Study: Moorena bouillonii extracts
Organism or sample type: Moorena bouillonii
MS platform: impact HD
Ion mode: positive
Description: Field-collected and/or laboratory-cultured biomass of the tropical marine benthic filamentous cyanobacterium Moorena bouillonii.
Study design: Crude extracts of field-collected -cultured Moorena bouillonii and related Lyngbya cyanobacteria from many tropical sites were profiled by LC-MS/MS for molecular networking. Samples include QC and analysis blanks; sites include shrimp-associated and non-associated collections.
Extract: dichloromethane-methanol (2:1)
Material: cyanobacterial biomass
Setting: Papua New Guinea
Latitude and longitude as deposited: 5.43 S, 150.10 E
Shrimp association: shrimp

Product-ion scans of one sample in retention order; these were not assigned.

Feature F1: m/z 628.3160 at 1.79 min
206.1000:56 216.0842:999 217.0875:171 226.0843:115 234.0963:79 244.1183:154 282.1149:78 413.2110:71 544.2576:145 625.0362:61

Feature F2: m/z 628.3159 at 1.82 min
206.0988:46 216.0848:999 217.0868:113 226.0849:80 234.0967:85 244.1202:125 413.2137:46 515.2300:56 544.2568:97 625.0374:142

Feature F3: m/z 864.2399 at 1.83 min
140.0828:749 182.0063:750 200.0186:999 353.0187:907 577.0626:665 579.0611:573 768.2447:459 804.2169:548 806.2139:424 864.2401:555

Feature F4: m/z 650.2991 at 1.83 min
648.4239:24 650.2983:999

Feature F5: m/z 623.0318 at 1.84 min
331.9436:101 393.9637:207 413.9705:131 415.9659:126 455.9826:196 475.9893:201 477.9856:362 540.0040:903 558.0146:282 623.0320:999

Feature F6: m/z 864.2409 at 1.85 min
140.0827:992 171.9846:730 182.0075:707 200.0190:999 200.1102:627 353.0164:634 577.0627:875 579.0591:583 804.2200:593 806.2155:699

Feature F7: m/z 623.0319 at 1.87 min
331.9436:105 393.9642:203 413.9710:125 415.9660:112 455.9826:155 475.9901:199 477.9858:342 540.0043:873 558.0156:288 623.0315:999

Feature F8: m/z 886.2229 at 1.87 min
790.2231:865 791.2266:297 792.2225:385 793.2222:97 826.2058:185 828.1990:175 850.2467:480 851.2517:213 852.2460:208 886.2222:999

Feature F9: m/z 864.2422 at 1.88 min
140.0824:903 171.9855:589 182.0068:824 200.0191:999 200.1103:582 353.0165:620 577.0618:720 579.0572:581 804.2213:568 806.2116:549

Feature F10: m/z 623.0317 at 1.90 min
331.9443:123 393.9634:207 413.9708:141 415.9661:136 455.9825:181 475.9889:222 477.9857:364 540.0042:953 558.0148:300 623.0319:999

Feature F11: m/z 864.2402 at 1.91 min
140.0825:999 171.9850:761 182.0058:774 200.0186:968 353.0161:712 577.0602:773 579.0612:560 768.2427:534 804.2156:633 806.2101:473

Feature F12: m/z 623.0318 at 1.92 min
331.9443:108 393.9638:196 413.9706:141 415.9658:117 455.9821:170 475.9890:194 477.9857:330 540.0039:884 558.0153:274 623.0311:999

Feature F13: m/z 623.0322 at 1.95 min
393.9633:205 413.9711:128 415.9659:128 455.9820:160 475.9890:210 477.9855:332 540.0040:887 541.0059:97 558.0153:289 623.0319:999

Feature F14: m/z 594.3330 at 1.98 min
100.0832:40 158.0926:79 168.0809:999 169.0825:135 210.1326:166 353.1889:61

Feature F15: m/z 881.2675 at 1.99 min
171.9873:82 577.0660:135 580.1818:93 790.2247:999 791.2266:161 804.2145:98 826.1965:308 850.2423:591 864.2449:132 866.2450:130

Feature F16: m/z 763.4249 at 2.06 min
134.0699:225 164.0856:688 165.0871:97 232.1168:999 233.1203:190 331.1883:133 522.2891:466 523.3005:148 649.3964:304 650.4055:88

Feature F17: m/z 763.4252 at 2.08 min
134.0707:233 164.0851:672 204.1210:124 232.1174:999 233.1203:180 288.1481:148 331.1923:219 522.2936:450 523.2956:185 649.3990:224

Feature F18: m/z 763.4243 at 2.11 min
134.0711:200 164.0849:677 204.1193:186 232.1174:999 233.1197:157 288.1458:96 331.1908:219 522.2944:453 523.2966:158 649.3974:267

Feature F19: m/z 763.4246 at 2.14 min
134.0712:254 164.0850:714 204.1205:190 232.1174:999 233.1208:182 288.1460:115 331.1911:205 522.2936:399 523.2961:196 649.3950:257

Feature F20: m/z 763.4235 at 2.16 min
134.0714:183 164.0853:808 204.1202:224 232.1172:999 233.1210:167 331.1910:190 522.2934:461 523.2960:138 649.3941:208 650.4005:137

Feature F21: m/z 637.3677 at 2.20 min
224.1464:129 269.0848:41 283.1031:70 365.1454:135 397.1782:286 398.1816:61 524.2808:73 605.3412:91 606.3449:56 637.3664:999

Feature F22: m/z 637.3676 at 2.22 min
224.1482:109 283.1022:59 365.1485:148 397.1762:392 398.1797:70 492.2534:73 524.2787:68 525.2886:52 605.3414:151 637.3685:999

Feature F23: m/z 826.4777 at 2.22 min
488.3223:23 532.3105:63 550.3295:23 551.3336:18 647.3638:16 665.3972:36 782.4473:20 783.4506:28 790.2149:36 826.4763:999

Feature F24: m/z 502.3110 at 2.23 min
306.1966:39 442.2845:135 502.3122:999

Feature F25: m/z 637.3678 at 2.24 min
224.1478:79 283.1031:40 365.1497:157 397.1757:340 398.1819:86 492.2554:70 524.2786:81 605.3386:74 606.3471:47 637.3678:999

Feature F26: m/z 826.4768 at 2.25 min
389.2347:28 488.3211:30 532.3156:63 533.3250:22 550.3253:28 551.3313:13 647.3802:26 665.3885:33 782.4486:29 826.4769:999

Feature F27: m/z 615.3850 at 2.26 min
100.0821:24 152.0495:28 210.1312:151 224.1480:999 225.1513:131 579.0980:58 580.0975:23 581.0975:31

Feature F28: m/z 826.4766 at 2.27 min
389.2339:39 488.3240:17 532.3121:91 533.3147:22 550.3256:42 647.3761:19 665.3884:48 666.3878:15 782.4510:24 826.4761:999

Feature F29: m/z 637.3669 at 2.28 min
224.1475:69 251.0733:48 283.1041:64 365.1481:103 397.1766:337 398.1804:57 492.2507:41 524.2778:50 605.3403:100 637.3677:999

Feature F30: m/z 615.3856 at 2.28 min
132.0783:22 152.0484:24 210.1307:288 211.1348:48 224.1478:999 225.1503:105 579.0977:56 580.1000:21 581.0975:21

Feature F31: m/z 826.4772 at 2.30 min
389.2359:27 532.3100:66 533.3132:28 550.3254:34 551.3268:21 647.3779:20 665.3917:45 666.3899:22 782.4557:33 826.4764:999

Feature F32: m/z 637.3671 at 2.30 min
224.1471:52 269.0855:55 283.1017:73 365.1481:133 397.1764:324 398.1792:64 492.2549:47 524.2804:67 605.3445:109 637.3663:999

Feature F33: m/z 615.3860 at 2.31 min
142.1001:21 152.0474:38 167.0717:31 210.1311:835 211.1347:140 224.1475:999 225.1527:165 579.0987:56 580.0946:26 581.0998:24

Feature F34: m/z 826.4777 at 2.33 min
389.2346:31 488.3240:23 532.3130:63 533.3125:17 550.3237:35 647.3803:21 665.3963:37 666.3976:19 782.4514:24 826.4763:999

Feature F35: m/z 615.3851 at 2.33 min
100.0836:35 152.0483:62 167.0720:30 196.1145:24 210.1311:999 211.1344:148 224.1482:826 225.1510:110 539.9987:21 579.1005:33

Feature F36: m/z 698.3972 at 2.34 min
99.0146:220 164.0851:999 165.0877:101 224.1490:55 262.1287:96 263.1345:27 290.1264:905 291.1292:174 417.2317:192 418.2343:60

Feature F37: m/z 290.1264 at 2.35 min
97.9620:50 99.0144:529 164.0860:999 165.0886:130

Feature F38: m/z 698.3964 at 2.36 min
99.0143:187 164.0850:999 165.0887:113 224.1488:22 262.1294:96 290.1263:893 291.1296:178 292.1310:26 417.2327:175 418.2342:67

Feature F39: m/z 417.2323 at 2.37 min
99.0149:344 105.0419:57 134.0718:74 148.9919:49 164.0849:999 165.0863:111 262.1323:54 290.1266:97

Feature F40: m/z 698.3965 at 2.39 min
99.0147:196 164.0851:999 165.0882:103 224.1481:30 262.1297:122 290.1265:898 291.1302:160 292.1318:31 417.2309:183 418.2347:59

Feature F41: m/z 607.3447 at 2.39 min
332.1585:53 365.1525:67 395.1974:349 413.2151:74 545.3420:999 546.3473:465 547.3487:119 563.3528:248 564.3611:105 605.3456:129

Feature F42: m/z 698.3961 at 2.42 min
99.0152:195 164.0851:999 165.0886:101 224.1463:41 262.1292:107 263.1331:30 290.1261:955 291.1294:153 417.2319:165 418.2359:33

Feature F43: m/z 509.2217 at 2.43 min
97.0713:502 140.0280:133 166.0116:184 184.0216:827 196.1511:418 314.0515:324 385.1296:193 411.1076:146 491.2110:365 509.2214:999

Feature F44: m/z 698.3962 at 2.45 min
99.0143:193 164.0850:999 165.0884:85 224.1461:36 262.1288:160 290.1267:904 291.1305:164 417.2327:182 418.2346:59 544.3336:25

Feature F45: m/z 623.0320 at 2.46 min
331.9439:108 393.9633:217 413.9717:136 415.9664:116 455.9835:177 475.9900:198 477.9849:336 540.0037:951 558.0145:296 623.0315:999

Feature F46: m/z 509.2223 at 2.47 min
97.0712:360 166.0110:135 184.0227:603 196.1508:406 237.0906:123 314.0509:413 385.1287:208 411.1099:166 491.2110:365 509.2213:999

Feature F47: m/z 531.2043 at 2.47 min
303.1378:20 402.2123:59 403.2133:27 404.1377:25 414.2118:26 429.2251:90 487.2130:431 488.2169:127 489.2125:67 531.2047:999

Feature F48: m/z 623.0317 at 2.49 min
331.9438:107 393.9631:220 413.9702:133 415.9654:130 455.9829:178 475.9881:216 477.9849:362 540.0038:932 558.0152:305 623.0310:999

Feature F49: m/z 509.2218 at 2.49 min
97.0717:364 140.0286:143 184.0228:597 196.1506:342 237.0885:105 314.0515:329 385.1273:145 411.1084:133 491.2095:332 509.2215:999

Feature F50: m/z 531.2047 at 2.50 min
402.2123:99 403.2164:17 404.1343:39 414.2155:22 429.2242:105 430.2296:23 487.2144:465 488.2150:144 489.2106:64 531.2043:999

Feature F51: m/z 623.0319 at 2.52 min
331.9437:127 393.9636:226 413.9704:164 415.9658:137 455.9821:188 475.9899:215 477.9856:355 540.0035:930 558.0147:293 623.0314:999

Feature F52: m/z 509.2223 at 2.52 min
97.0717:295 166.0103:176 184.0224:546 196.1509:368 237.0903:132 314.0521:361 385.1294:184 411.1078:166 491.2111:342 509.2206:999

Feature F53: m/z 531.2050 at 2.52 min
303.1370:26 402.2155:39 404.1394:53 414.2096:36 429.2242:68 430.2282:35 487.2135:470 488.2151:155 489.2144:37 531.2041:999

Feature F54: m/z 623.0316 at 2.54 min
331.9434:114 393.9635:224 413.9713:130 415.9663:130 455.9828:180 475.9894:230 477.9848:353 540.0040:889 558.0155:287 623.0318:999

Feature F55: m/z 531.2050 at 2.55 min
303.1356:19 402.2154:80 404.1335:41 414.2144:24 429.2242:104 430.2333:20 487.2151:437 488.2158:122 489.2140:58 531.2039:999

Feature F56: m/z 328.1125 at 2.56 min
79.0220:519 91.0246:300 100.9857:172 105.0410:898 107.0573:999 109.0355:130 127.0053:136 132.0558:251 133.0396:405 186.0467:142

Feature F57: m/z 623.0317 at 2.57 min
331.9438:102 393.9637:176 413.9707:133 415.9661:107 455.9820:166 475.9901:190 477.9852:318 540.0041:876 558.0158:281 623.0321:999

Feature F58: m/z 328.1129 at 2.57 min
79.0218:220 91.0231:395 105.0407:745 107.0576:999 127.0040:213 132.0561:120 133.0398:261 141.0236:122 143.0385:91 186.0490:197

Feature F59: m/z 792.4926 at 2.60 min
403.2523:48 546.3301:79 547.3297:30 564.3415:37 565.3428:21 679.4031:30 680.4075:19 729.9407:18 749.4663:16 792.4906:999

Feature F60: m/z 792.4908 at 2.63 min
403.2503:45 502.3396:24 546.3286:72 547.3301:34 564.3386:54 661.3943:14 679.4066:51 680.3985:18 748.4604:32 792.4915:999
